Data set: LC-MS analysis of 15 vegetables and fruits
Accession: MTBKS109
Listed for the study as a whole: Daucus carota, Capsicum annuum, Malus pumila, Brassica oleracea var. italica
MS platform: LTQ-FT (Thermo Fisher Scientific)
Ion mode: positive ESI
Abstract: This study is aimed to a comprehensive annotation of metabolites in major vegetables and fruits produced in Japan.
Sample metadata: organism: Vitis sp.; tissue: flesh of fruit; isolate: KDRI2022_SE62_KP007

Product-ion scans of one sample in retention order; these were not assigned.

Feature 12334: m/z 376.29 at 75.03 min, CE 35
138.06(0.09)
149.13(0.10)
169.00(0.06)
170.96(0.06)
180.88(0.11)
197.11(0.07)
223.06(0.06)
253.01(0.11)
263.42(0.07)
286.05(0.14)
302.31(0.06)
305.70(0.05)
320.29(0.14)
330.28(0.11)
331.39(0.06)
333.65(0.06)
335.04(0.20)
340.43(0.21)
341.36(0.36)
353.83(0.09)
354.77(0.06)
357.28(0.11)
358.18(0.29)
359.16(1.00)
360.90(0.07)
362.17(0.06)
366.53(0.10)
367.27(0.09)

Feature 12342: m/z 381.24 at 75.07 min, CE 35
321.28(0.04)
329.21(0.03)
346.37(0.19)
363.29(1.00)
364.30(0.14)
372.08(0.03)

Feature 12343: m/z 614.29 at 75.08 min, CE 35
239.20(0.80)
305.12(0.41)
306.18(0.35)
316.19(0.50)
322.61(0.38)
331.17(0.29)
335.37(0.29)
367.38(0.25)
369.33(0.35)
371.18(0.26)
377.25(0.39)
424.07(0.25)
434.74(0.31)
464.62(0.26)
485.45(0.27)
489.39(0.24)
509.24(0.24)
511.28(0.41)
540.34(0.39)
560.96(0.31)
578.17(0.26)
580.31(0.38)
582.19(0.56)
584.82(0.67)
591.36(0.25)
594.13(0.27)
595.34(1.00)
596.36(0.69)

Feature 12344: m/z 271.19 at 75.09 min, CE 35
76.77(0.04)
94.99(0.04)
111.01(0.04)
123.09(0.06)
128.97(0.05)
135.11(0.03)
142.97(0.04)
155.12(0.04)
156.93(0.12)
171.07(0.12)
175.17(0.03)
183.03(0.05)
187.16(0.05)
189.07(0.05)
192.97(0.11)
211.20(0.04)
223.08(0.03)
225.07(0.08)
227.24(0.03)
229.23(0.04)
229.98(0.06)
235.09(0.07)
238.78(0.03)
252.24(0.06)
253.20(1.00)
261.62(0.07)
271.10(0.03)

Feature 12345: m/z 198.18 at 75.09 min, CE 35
66.80(0.17)
68.81(0.45)
70.83(0.08)
71.92(0.13)
78.89(0.17)
80.86(0.50)
82.96(0.86)
84.88(0.08)
85.87(0.22)
92.95(0.37)
94.86(0.42)
95.87(0.06)
96.82(1.00)
99.90(0.32)
107.00(0.51)
108.97(0.08)
110.90(0.26)
114.00(0.30)
120.96(0.47)
124.07(0.06)
124.91(0.19)
127.99(0.25)
135.08(0.12)
139.05(0.08)
142.12(0.08)
156.06(0.14)
163.07(0.10)
180.11(0.25)

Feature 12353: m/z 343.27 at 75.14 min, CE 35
307.24(0.04)
325.28(1.00)

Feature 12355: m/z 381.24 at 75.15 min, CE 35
293.25(0.03)
321.24(0.04)
323.30(0.04)
328.36(0.07)
329.28(0.07)
346.24(0.24)
347.26(0.06)
363.30(1.00)
364.31(0.18)

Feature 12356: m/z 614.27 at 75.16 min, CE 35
250.34(0.21)
252.25(0.16)
269.33(0.30)
294.19(0.34)
296.11(0.27)
301.03(0.22)
325.39(0.21)
326.25(0.24)
382.20(0.41)
383.14(0.16)
387.58(0.16)
395.48(0.23)
408.48(0.33)
419.61(0.35)
478.35(0.17)
485.70(0.23)
509.94(0.28)
516.09(0.43)
530.19(0.49)
542.42(0.27)
556.21(0.40)
560.80(0.21)
567.82(0.33)
569.27(0.41)
579.06(0.21)
596.54(1.00)
597.24(0.54)
610.46(0.18)

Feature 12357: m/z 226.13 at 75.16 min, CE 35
92.90(0.03)
100.05(0.02)
106.01(0.02)
108.04(0.07)
108.95(0.03)
117.80(0.04)
118.90(0.06)
119.86(0.03)
123.04(0.04)
132.85(0.11)
143.88(0.16)
159.11(0.05)
168.08(0.04)
183.05(0.05)
184.01(0.06)
184.91(0.30)
196.06(0.02)
197.34(0.04)
198.07(0.08)
205.07(0.04)
208.16(0.19)
209.39(0.12)
210.11(0.12)
211.17(0.10)
212.06(0.03)
216.53(0.02)
217.15(0.02)
226.17(1.00)

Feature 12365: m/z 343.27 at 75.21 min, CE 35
307.31(0.03)
325.22(1.00)

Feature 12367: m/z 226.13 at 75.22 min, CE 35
105.93(0.03)
108.03(0.09)
108.89(0.03)
116.93(0.01)
117.92(0.04)
118.94(0.03)
119.93(0.02)
122.97(0.03)
132.96(0.11)
144.02(0.15)
145.06(0.04)
158.13(0.02)
158.96(0.05)
165.97(0.02)
168.09(0.03)
180.14(0.02)
181.94(0.02)
182.96(0.02)
184.01(0.06)
184.96(0.24)
196.14(0.03)
197.21(0.02)
198.06(0.05)
207.97(0.13)
209.15(0.12)
210.14(0.16)
211.06(0.16)
226.07(1.00)

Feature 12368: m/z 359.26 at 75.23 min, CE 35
210.97(0.06)
247.12(0.04)
251.17(0.04)
265.29(0.04)
323.26(0.09)
341.26(1.00)
349.91(0.03)

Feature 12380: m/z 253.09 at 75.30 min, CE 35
128.85(0.06)
129.97(0.05)
150.92(1.00)
151.98(0.69)
166.07(0.03)
176.01(0.09)
179.92(0.07)
192.21(0.05)
196.01(0.04)
197.18(0.03)
199.96(0.03)
210.17(0.05)
210.88(0.03)
212.11(0.07)
218.12(0.03)
226.07(0.20)
236.16(0.25)
239.09(0.24)
253.14(0.29)

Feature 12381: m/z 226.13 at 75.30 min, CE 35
90.94(0.02)
91.91(0.01)
100.12(0.02)
105.88(0.05)
106.94(0.01)
107.85(0.09)
117.97(0.04)
118.98(0.04)
122.95(0.02)
132.99(0.12)
144.06(0.14)
148.18(0.02)
158.43(0.02)
159.09(0.05)
165.99(0.02)
168.07(0.03)
169.11(0.02)
183.05(0.03)
184.11(0.06)
185.08(0.21)
197.09(0.03)
198.06(0.05)
208.07(0.08)
209.12(0.09)
210.11(0.25)
211.08(0.10)
224.13(0.02)
226.11(1.00)

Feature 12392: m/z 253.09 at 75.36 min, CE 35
128.95(0.09)
129.92(0.06)
131.14(0.05)
145.95(0.04)
150.93(0.82)
151.97(1.00)
153.03(0.08)
155.98(0.04)
165.96(0.05)
170.04(0.04)
176.10(0.06)
180.07(0.06)
185.86(0.10)
194.01(0.04)
195.07(0.07)
198.27(0.05)
208.07(0.04)
212.11(0.05)
218.01(0.11)
219.09(0.04)
224.02(0.04)
225.16(0.06)
226.01(0.23)
236.09(0.32)
239.14(0.29)
240.26(0.04)
242.50(0.04)
253.17(0.41)

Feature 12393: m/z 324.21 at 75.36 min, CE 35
212.02(0.04)
268.14(1.00)

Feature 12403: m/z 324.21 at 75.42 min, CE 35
212.13(0.03)
268.12(1.00)

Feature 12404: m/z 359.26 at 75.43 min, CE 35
134.81(0.04)
227.07(0.03)
233.23(0.04)
247.36(0.04)
251.27(0.14)
265.10(0.04)
298.42(0.04)
313.38(0.05)
323.39(0.14)
341.24(1.00)
349.94(0.03)

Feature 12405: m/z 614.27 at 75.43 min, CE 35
207.28(0.20)
252.90(0.26)
272.06(0.15)
310.15(0.16)
311.21(0.29)
361.15(0.31)
377.44(0.15)
381.20(0.25)
382.20(0.44)
395.39(0.35)
403.22(0.22)
406.93(0.15)
416.17(0.22)
442.16(0.15)
455.39(0.26)
489.20(0.16)
491.75(0.12)
501.54(0.28)
529.67(0.30)
548.27(0.23)
553.37(0.36)
554.26(0.16)
569.03(0.52)
570.38(0.12)
578.13(0.36)
595.52(0.68)
596.60(1.00)
605.48(0.14)

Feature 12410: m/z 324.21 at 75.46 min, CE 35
212.04(0.03)
268.10(1.00)

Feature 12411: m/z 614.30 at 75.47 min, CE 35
177.16(0.29)
238.91(0.26)
278.50(0.25)
294.28(0.27)
333.64(0.34)
353.26(0.64)
371.37(0.35)
377.00(0.22)
381.40(0.35)
405.52(0.20)
407.36(0.21)
425.62(0.45)
472.22(0.28)
482.05(0.21)
539.35(0.21)
540.54(0.23)
554.86(0.49)
555.71(0.26)
570.49(0.98)
572.92(0.23)
577.98(0.20)
578.99(0.21)
579.59(0.20)
593.70(0.20)
595.85(0.92)
596.68(0.50)
597.55(1.00)
601.84(0.30)

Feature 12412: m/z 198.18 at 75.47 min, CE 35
66.85(0.17)
68.84(0.48)
71.02(0.14)
71.96(0.17)
78.89(0.16)
80.92(0.49)
82.92(0.86)
84.88(0.10)
85.89(0.28)
92.97(0.35)
94.91(0.47)
96.99(1.00)
99.97(0.28)
106.94(0.51)
108.99(0.17)
109.88(0.12)
110.94(0.39)
114.05(0.29)
120.89(0.52)
124.09(0.10)
124.96(0.10)
128.05(0.26)
135.11(0.18)
138.92(0.13)
156.12(0.14)
163.10(0.09)
180.21(0.26)
181.24(0.07)

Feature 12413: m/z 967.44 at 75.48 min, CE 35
306.05(0.27)
613.57(0.49)
682.25(0.15)
688.21(0.27)
759.53(0.12)
791.42(0.10)
837.75(0.84)
885.95(0.85)
921.64(1.00)

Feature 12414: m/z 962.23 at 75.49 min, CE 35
349.15(0.71)
366.93(0.33)
418.25(0.27)
473.14(0.31)
575.50(1.00)
599.38(0.44)
661.03(0.59)
713.03(0.65)
856.70(0.71)
880.89(0.25)
941.07(0.37)

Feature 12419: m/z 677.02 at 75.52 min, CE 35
226.88(0.17)
279.33(0.15)
281.07(0.13)
307.30(0.15)
311.10(0.31)
319.28(0.13)
319.89(0.14)
359.14(0.21)
391.53(0.16)
415.45(0.42)
447.03(0.27)
456.86(0.15)
460.46(0.17)
476.48(0.24)
493.11(0.62)
497.69(0.21)
504.31(0.21)
527.75(0.20)
530.02(0.13)
551.10(0.18)
555.50(0.19)
572.52(0.24)
602.78(0.48)
619.56(0.34)
627.17(0.13)
633.06(0.27)
658.43(1.00)
659.58(0.18)

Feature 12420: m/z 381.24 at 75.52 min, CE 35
323.13(0.07)
346.34(0.04)
363.25(1.00)
364.31(0.05)

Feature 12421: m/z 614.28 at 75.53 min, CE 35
195.14(0.23)
267.18(0.34)
279.28(0.77)
281.05(0.20)
298.84(0.24)
321.27(0.21)
361.00(0.24)
367.29(0.20)
372.34(0.27)
383.36(0.21)
393.67(0.35)
426.77(0.39)
433.30(0.37)
466.73(0.22)
473.43(0.36)
484.62(0.44)
519.71(0.18)
530.25(0.21)
553.59(0.31)
554.82(0.57)
578.07(0.61)
580.51(0.26)
586.58(0.23)
595.35(1.00)
596.22(0.72)
597.57(0.71)
599.56(0.41)
601.35(0.18)

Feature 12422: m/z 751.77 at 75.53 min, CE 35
306.11(0.25)
344.70(0.16)
361.00(0.27)
377.34(0.21)
381.44(0.50)
413.08(0.18)
444.87(0.67)
449.25(0.18)
479.30(0.26)
489.46(0.47)
511.30(0.22)
528.20(0.22)
531.24(0.32)
572.89(0.41)
613.15(0.27)
635.12(0.16)
638.28(0.16)
663.20(0.67)
665.47(0.18)
672.75(0.27)
700.99(0.28)
710.73(0.40)
717.36(0.25)
720.65(1.00)
721.83(0.18)
733.20(0.76)
734.58(0.66)
752.03(0.22)

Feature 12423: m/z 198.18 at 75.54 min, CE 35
66.92(0.12)
68.90(0.47)
70.90(0.08)
71.84(0.15)
78.78(0.15)
80.93(0.44)
82.85(1.00)
84.84(0.09)
85.91(0.20)
92.93(0.39)
94.91(0.44)
96.24(0.11)
96.96(0.75)
99.88(0.28)
106.87(0.59)
108.93(0.10)
110.89(0.38)
113.89(0.29)
120.97(0.48)
124.04(0.10)
125.00(0.20)
127.97(0.21)
135.00(0.17)
139.08(0.09)
142.07(0.09)
156.19(0.16)
163.12(0.09)
180.00(0.24)

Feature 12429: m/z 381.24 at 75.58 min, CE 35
290.70(0.06)
293.08(0.04)
321.34(0.04)
335.26(0.03)
363.24(1.00)
364.33(0.04)

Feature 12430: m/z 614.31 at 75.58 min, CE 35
217.16(0.26)
253.14(0.29)
311.06(0.27)
324.50(0.41)
332.32(0.41)
343.28(0.37)
357.10(0.60)
370.44(0.36)
396.22(0.41)
439.09(0.39)
442.63(0.42)
453.62(0.26)
459.37(0.26)
464.36(0.70)
473.25(0.41)
484.35(0.33)
507.59(0.52)
512.96(0.37)
540.45(0.26)
550.23(0.39)
560.30(0.26)
567.22(0.27)
568.52(1.00)
595.65(0.61)
596.44(0.70)
597.28(0.55)
605.72(0.56)
614.19(0.33)

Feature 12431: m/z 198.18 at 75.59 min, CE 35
66.88(0.16)
68.90(0.49)
70.94(0.11)
71.83(0.17)
78.92(0.31)
80.86(0.51)
82.92(1.00)
84.65(0.14)
85.92(0.25)
92.92(0.48)
94.94(0.47)
96.89(0.91)
99.83(0.36)
106.97(0.41)
109.96(0.09)
111.02(0.28)
114.02(0.36)
120.94(0.42)
124.24(0.10)
125.04(0.19)
128.02(0.30)
135.10(0.18)
142.00(0.10)
156.12(0.15)
156.99(0.07)
163.01(0.24)
180.08(0.25)
181.15(0.08)

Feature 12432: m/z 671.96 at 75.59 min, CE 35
253.10(0.31)
279.27(0.31)
292.38(0.28)
349.36(0.23)
356.96(0.30)
369.19(0.34)
399.05(0.37)
410.68(0.36)
413.63(0.23)
442.75(0.28)
447.55(0.23)
454.99(0.25)
463.58(0.34)
473.59(0.41)
481.89(0.22)
483.19(0.49)
497.44(0.35)
507.43(0.54)
511.45(0.23)
541.11(0.32)
567.58(0.44)
583.29(0.33)
623.93(0.61)
625.29(0.62)
636.40(0.36)
637.47(0.45)
653.48(1.00)
654.28(0.40)

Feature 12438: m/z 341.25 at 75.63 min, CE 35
307.23(0.04)
325.22(1.00)

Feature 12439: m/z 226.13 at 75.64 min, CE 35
90.95(0.01)
92.97(0.03)
105.96(0.06)
107.92(0.12)
108.91(0.03)
115.99(0.02)
117.87(0.04)
118.87(0.04)
123.07(0.02)
132.84(0.11)
143.35(0.03)
144.03(0.16)
145.06(0.03)
147.96(0.02)
158.85(0.05)
168.12(0.02)
180.11(0.02)
181.07(0.02)
183.36(0.05)
184.36(0.11)
185.14(0.17)
198.11(0.06)
208.06(0.09)
209.12(0.09)
210.01(0.27)
211.09(0.14)
224.11(0.02)
226.19(1.00)

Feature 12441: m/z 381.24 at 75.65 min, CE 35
293.10(0.04)
321.13(0.04)
323.29(0.05)
363.26(1.00)
364.32(0.04)

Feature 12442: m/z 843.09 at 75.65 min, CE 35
271.19(0.27)
312.33(0.42)
328.92(0.56)
339.26(0.15)
346.31(0.68)
349.32(0.74)
475.46(0.33)
493.17(0.39)
503.47(0.30)
523.51(0.26)
582.30(0.81)
594.68(0.17)
610.96(0.18)
623.19(0.83)
632.13(0.24)
639.50(0.50)
641.76(0.16)
651.36(0.25)
661.98(0.70)
689.09(0.18)
759.79(0.24)
807.26(0.87)
813.23(0.77)
816.49(0.41)
820.97(1.00)
823.93(0.52)
825.29(0.55)
842.87(0.61)

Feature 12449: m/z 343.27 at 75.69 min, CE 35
307.19(0.04)
325.22(1.00)

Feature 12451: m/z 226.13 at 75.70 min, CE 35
92.21(0.02)
92.98(0.03)
108.01(0.09)
108.94(0.02)
115.88(0.02)
117.93(0.05)
119.03(0.05)
123.00(0.03)
132.89(0.12)
144.00(0.13)
145.06(0.01)
148.08(0.03)
158.21(0.02)
159.05(0.03)
166.16(0.02)
180.06(0.02)
184.18(0.08)
185.07(0.18)
192.06(0.02)
193.83(0.02)
197.06(0.03)
198.03(0.03)
208.08(0.16)
209.06(0.09)
210.14(0.28)
211.04(0.10)
224.11(0.02)
226.04(1.00)

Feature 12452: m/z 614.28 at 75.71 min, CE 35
195.13(0.11)
212.20(0.24)
235.19(0.12)
245.11(0.11)
254.22(0.24)
283.28(0.24)
293.19(0.36)
296.08(0.22)
305.25(0.12)
345.30(0.18)
353.31(0.27)
367.97(0.16)
383.00(0.15)
420.23(0.20)
453.29(0.43)
499.59(0.14)
523.92(0.48)
526.17(0.26)
545.92(0.22)
554.86(0.35)
560.97(0.15)
568.08(0.22)
568.91(0.34)
581.75(0.27)
582.63(0.24)
595.46(0.86)
596.30(1.00)
597.21(0.13)

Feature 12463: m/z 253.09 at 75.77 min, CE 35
123.02(0.04)
128.93(0.08)
129.87(0.14)
142.18(0.06)
150.91(1.00)
151.99(0.90)
167.02(0.04)
168.31(0.05)
169.21(0.04)
171.61(0.05)
176.09(0.12)
183.07(0.05)
190.37(0.04)
198.11(0.07)
199.38(0.04)
200.19(0.08)
208.02(0.10)
210.05(0.04)
212.32(0.06)
213.06(0.05)
218.13(0.11)
224.07(0.06)
225.25(0.04)
226.23(0.21)
236.07(0.67)
237.11(0.10)
239.15(0.40)
253.07(0.49)

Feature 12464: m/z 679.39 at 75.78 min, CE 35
249.16(0.26)
360.36(0.21)
367.30(0.28)
479.24(0.22)
481.26(0.28)
489.66(0.19)
491.80(0.25)
519.48(0.23)
523.64(0.28)
525.68(0.34)
527.75(0.27)
547.59(0.79)
549.13(0.34)
559.11(0.36)
562.75(0.37)
565.25(0.31)
578.38(0.32)
591.53(0.33)
594.39(0.51)
605.53(0.50)
619.67(0.33)
621.35(0.35)
638.92(0.22)
643.71(0.63)
656.77(0.52)
660.81(0.78)
661.59(1.00)
679.64(0.21)

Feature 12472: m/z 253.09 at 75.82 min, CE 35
109.90(0.04)
124.01(0.04)
129.11(0.15)
130.01(0.10)
135.99(0.03)
150.42(0.05)
151.03(0.75)
151.98(1.00)
154.92(0.04)
157.76(0.04)
168.08(0.03)
175.92(0.09)
180.09(0.10)
186.16(0.04)
191.98(0.03)
194.19(0.06)
198.21(0.03)
205.88(0.14)
210.13(0.04)
211.98(0.04)
218.07(0.11)
225.98(0.29)
236.09(0.55)
237.86(0.08)
239.12(0.23)
253.07(0.12)

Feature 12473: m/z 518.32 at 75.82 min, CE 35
183.99(1.00)
500.33(0.63)

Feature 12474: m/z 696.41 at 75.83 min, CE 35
260.27(0.31)
313.12(0.40)
371.23(0.16)
387.37(0.19)
392.28(0.20)
400.18(0.20)
406.33(0.21)
421.38(0.14)
428.43(0.33)
440.77(0.35)
450.57(0.29)
476.13(0.16)
487.34(0.17)
495.23(0.20)
499.34(0.66)
519.19(0.26)
577.19(0.40)
592.23(0.14)
596.99(0.15)
622.43(0.20)
635.84(0.24)
637.20(0.18)
638.57(0.19)
655.39(0.14)
660.65(0.43)
678.49(1.00)
679.43(0.41)
688.19(0.38)

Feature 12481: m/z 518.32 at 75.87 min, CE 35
184.05(1.00)
500.38(0.61)

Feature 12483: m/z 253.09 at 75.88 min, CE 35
102.82(0.06)
109.01(0.06)
122.99(0.05)
128.99(0.19)
129.93(0.17)
142.11(0.05)
150.91(0.99)
151.95(1.00)
152.90(0.11)
162.01(0.08)
175.82(0.13)
180.08(0.08)
186.19(0.05)
194.20(0.18)
197.08(0.06)
198.17(0.05)
206.13(0.12)
208.05(0.10)
212.01(0.07)
218.02(0.23)
225.07(0.06)
226.19(0.29)
235.58(0.07)
236.24(0.39)
238.06(0.06)
239.14(0.19)
245.19(0.05)
253.01(0.45)

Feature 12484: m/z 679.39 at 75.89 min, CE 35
311.43(0.23)
339.49(0.36)
345.16(0.22)
353.32(0.35)
372.20(0.32)
383.32(0.36)
399.30(0.16)
457.12(0.41)
491.35(0.42)
501.34(0.16)
510.71(0.21)
512.18(0.18)
562.81(0.23)
565.74(0.24)
575.71(0.40)
591.42(0.69)
607.93(0.25)
619.36(0.39)
621.40(1.00)
644.20(0.25)
646.54(0.33)
651.49(0.24)
660.74(0.18)
661.58(0.82)
664.52(0.16)
669.75(0.16)
672.12(0.23)
679.55(0.19)

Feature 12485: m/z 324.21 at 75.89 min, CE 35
212.11(0.04)
268.11(1.00)

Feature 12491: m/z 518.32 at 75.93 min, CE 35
184.09(1.00)
500.37(0.62)

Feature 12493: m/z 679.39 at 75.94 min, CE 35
267.19(0.14)
274.01(0.26)
354.17(0.19)
369.23(0.17)
378.03(0.21)
385.20(0.17)
463.24(0.26)
473.13(0.13)
486.90(0.16)
491.16(0.17)
499.19(0.19)
507.36(0.14)
517.10(0.31)
548.71(0.36)
549.45(0.23)
573.53(0.15)
588.04(0.15)
591.18(0.36)
594.85(0.19)
605.40(0.18)
610.97(0.22)
619.60(0.36)
626.27(0.34)
633.09(0.33)
643.83(0.16)
659.99(0.51)
661.27(1.00)
679.45(0.28)
